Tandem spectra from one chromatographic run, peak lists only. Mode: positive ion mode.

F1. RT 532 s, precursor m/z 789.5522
LARGE (above 50% of base peak): m/z 789.5524
SMALL (below 10%): m/z 171.1420,172.1454,184.0778,227.2054,228.2094,311.3020,786.6016

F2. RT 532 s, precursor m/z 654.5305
LARGE (above 50% of base peak): m/z 311.3020
MEDIUM (10-50%): m/z 312.3059
SMALL (below 10%): m/z 89.0623,133.0893,313.3075

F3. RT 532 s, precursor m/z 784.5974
LARGE (above 50% of base peak): m/z 171.1419,227.2060
MEDIUM (10-50%): m/z 172.1456,228.2095
SMALL (below 10%): m/z 184.0775,199.1731,311.3021,784.5947

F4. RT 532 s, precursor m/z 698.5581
LARGE (above 50% of base peak): m/z 311.3018
MEDIUM (10-50%): m/z 312.3049
SMALL (below 10%): m/z 89.0622,123.0442,133.0889,177.1174,227.2061

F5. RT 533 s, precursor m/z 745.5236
LARGE (above 50% of base peak): m/z 745.5240
SMALL (below 10%): m/z 171.1414,172.1451,227.2056,228.2088,229.2119,311.3011

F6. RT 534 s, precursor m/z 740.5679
LARGE (above 50% of base peak): m/z 171.1418,227.2057
MEDIUM (10-50%): m/z 172.1451,228.2091
SMALL (below 10%): m/z 199.1737,311.3021,740.5676

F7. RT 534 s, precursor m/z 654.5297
LARGE (above 50% of base peak): m/z 311.3015
MEDIUM (10-50%): m/z 312.3048
SMALL (below 10%): m/z 89.0622,123.0442,133.0901,209.0831,313.3089

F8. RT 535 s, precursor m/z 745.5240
LARGE (above 50% of base peak): m/z 745.5239
SMALL (below 10%): m/z 171.1418,172.1450,227.2055,228.2091,229.2103,311.3006,312.3052

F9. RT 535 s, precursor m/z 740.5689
LARGE (above 50% of base peak): m/z 171.1418,227.2057
MEDIUM (10-50%): m/z 172.1451,228.2093,311.3004
SMALL (below 10%): m/z 143.1095,199.1735,255.2373,312.3048,740.5670

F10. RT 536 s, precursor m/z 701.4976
LARGE (above 50% of base peak): m/z 701.4977
SMALL (below 10%): m/z 171.1417,172.1456,227.2059,228.2093,311.3015

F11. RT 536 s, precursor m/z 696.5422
LARGE (above 50% of base peak): m/z 171.1419,227.2057
MEDIUM (10-50%): m/z 172.1452,228.2094
SMALL (below 10%): m/z 199.1744,311.3022,696.5406

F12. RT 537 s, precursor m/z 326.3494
LARGE (above 50% of base peak): m/z 326.3490
MEDIUM (10-50%): m/z 256.2690
SMALL (below 10%): m/z 71.0870,83.0879,85.1036,88.0785,97.0697,97.1035,102.0956,109.1030,117.0956,123.0844,123.1199,125.0983,135.1211,158.1616,181.0856,183.0630,197.1186,257.2699,265.2609,284.3029,285.2817,324.1586

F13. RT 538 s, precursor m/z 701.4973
LARGE (above 50% of base peak): m/z 701.4974
SMALL (below 10%): m/z 171.1417,172.1449,227.2058,228.2092,229.2126,311.3018,312.3043,698.5380

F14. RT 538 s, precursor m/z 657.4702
LARGE (above 50% of base peak): m/z 657.4699
SMALL (below 10%): m/z 171.1417,172.1454,227.2054,228.2096,311.3015,312.3042,654.5070,655.5114

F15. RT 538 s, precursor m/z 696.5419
LARGE (above 50% of base peak): m/z 171.1419,227.2059
MEDIUM (10-50%): m/z 172.1450,228.2090,311.3018
SMALL (below 10%): m/z 143.1102,199.1727,255.2379,312.3042,696.5383

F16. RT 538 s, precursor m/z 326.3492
LARGE (above 50% of base peak): m/z 326.3497
MEDIUM (10-50%): m/z 256.2661
SMALL (below 10%): m/z 60.0471,71.0875,88.0793,93.0730,96.0938,97.0658,117.0925,121.1052,123.0433,123.0840,125.0636,149.1341,181.0870,257.2751,284.3011,285.2869,324.3352

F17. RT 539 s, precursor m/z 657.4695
LARGE (above 50% of base peak): m/z 657.4697
SMALL (below 10%): m/z 171.1417,172.1459,227.2058,228.2094,311.3018

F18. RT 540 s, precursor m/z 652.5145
LARGE (above 50% of base peak): m/z 171.1418,227.2056
MEDIUM (10-50%): m/z 172.1447,228.2094
SMALL (below 10%): m/z 199.1743,311.3024,652.5138

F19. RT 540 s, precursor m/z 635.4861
LARGE (above 50% of base peak): m/z 171.1420,227.2055
MEDIUM (10-50%): m/z 172.1447,228.2093,311.2998
SMALL (below 10%): m/z 123.0451,123.0834,137.0607,199.1727,633.4430,633.4774

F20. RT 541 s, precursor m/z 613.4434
LARGE (above 50% of base peak): m/z 613.4425
SMALL (below 10%): m/z 171.1423,227.2052,311.3012,312.3048,610.4794,611.4827

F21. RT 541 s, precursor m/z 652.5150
LARGE (above 50% of base peak): m/z 171.1416,227.2055
MEDIUM (10-50%): m/z 228.2088,255.2363,311.3016
SMALL (below 10%): m/z 123.0451,137.0615,143.1102,172.1447,199.1729,312.3046,337.1103,649.4805,650.4818,652.5102

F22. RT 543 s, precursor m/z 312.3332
LARGE (above 50% of base peak): m/z 312.3335
MEDIUM (10-50%): m/z 105.0360,123.0444,149.0628,310.3185
SMALL (below 10%): m/z 85.1034,97.0663,97.1034,123.0821,223.0984

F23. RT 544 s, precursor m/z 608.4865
LARGE (above 50% of base peak): m/z 171.1418,227.2054
MEDIUM (10-50%): m/z 172.1459,228.2096
SMALL (below 10%): m/z 123.0459,137.0600,197.0817,199.1736,229.2104,253.1080,255.1263,309.1746,311.3008,423.2721

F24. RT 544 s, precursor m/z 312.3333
LARGE (above 50% of base peak): m/z 312.3336
MEDIUM (10-50%): m/z 105.0360,121.0657,149.0639,181.0880,310.3190
SMALL (below 10%): m/z 98.0726,107.0878,153.1000

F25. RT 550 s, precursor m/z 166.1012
LARGE (above 50% of base peak): m/z 124.0902
MEDIUM (10-50%): m/z 83.0623,105.0726
SMALL (below 10%): m/z 79.0571,103.0578,107.0575

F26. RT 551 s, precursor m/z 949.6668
LARGE (above 50% of base peak): m/z 949.6656
SMALL (below 10%): m/z 123.0444,171.1408,172.1451,199.1734,200.1781,227.2056,228.2089,255.2382,256.2418,945.7086,946.7114,947.7159

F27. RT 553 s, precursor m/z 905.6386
LARGE (above 50% of base peak): m/z 905.6380
SMALL (below 10%): m/z 171.1419,199.1736,200.1773,227.2057,228.2091,255.2380,901.6811,902.6840

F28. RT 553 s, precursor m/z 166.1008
LARGE (above 50% of base peak): m/z 124.0901
MEDIUM (10-50%): m/z 83.0635,103.0561,105.0736,125.0896
SMALL (below 10%): m/z 79.0556,107.0633,120.0849

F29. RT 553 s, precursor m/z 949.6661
LARGE (above 50% of base peak): m/z 949.6653
SMALL (below 10%): m/z 98.9889,123.0446,123.0839,133.0872,137.0630,171.1418,172.1450,173.1488,177.0937,179.0729,193.0854,195.1038,197.0825,199.1724,200.1764,209.0816,211.0969,227.2056,228.2083,255.1245,255.2375,256.2413,321.1486,415.1996,945.7117,946.7108,947.5847,947.6510

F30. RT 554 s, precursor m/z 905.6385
LARGE (above 50% of base peak): m/z 905.6382
SMALL (below 10%): m/z 171.1415,172.1463,199.1739,200.1776,227.2061,228.2087,255.2380,256.2413,901.6816,902.6838

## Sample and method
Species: Homo sapiens
Acquired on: maXis
Study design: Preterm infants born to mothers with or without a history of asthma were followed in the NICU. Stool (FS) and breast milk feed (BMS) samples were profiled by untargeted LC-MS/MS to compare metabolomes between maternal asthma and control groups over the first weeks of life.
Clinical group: preterm infant
Material: infant stool
Method: C18 RP-UHPLC, positive mode, Bruker maXis
Data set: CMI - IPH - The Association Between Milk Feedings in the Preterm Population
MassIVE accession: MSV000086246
